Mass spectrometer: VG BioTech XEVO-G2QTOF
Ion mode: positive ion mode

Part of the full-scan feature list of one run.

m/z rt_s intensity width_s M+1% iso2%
84.044 59 5.0e2 6 - -
111.080 93 9.0e1 5 - -
608.292 314 2.1e3 3 - -
593.298 315 2.3e1 3 - -
169.085 324 1.7e3 7 - -
583.221 324 7.7e2 3 34 -
485.253 324 7.2e2 8 - -
467.245 324 3.6e2 7 - -
449.222 324 1.6e2 6 - -
485.228 329 7.3e1 10 - -
125.093 332 1.1e2 4 - -
169.084 344 4.7e2 6 - -
169.084 351 9.3e2 5 - -
433.232 351 1.7e2 5 - -
283.172 352 9.6e1 13 - -
302.183 352 2.3e1 8 - -
145.104 413 2.5e1 6 - -
265.159 416 3.5e2 5 - -
173.096 417 1.0e2 8 - -
622.278 666 3.2e3 4 - -
102.131 736 5.7e1 7 - -
102.125 737 6.0e1 4 - -
102.128 757 9.7e1 6 - -
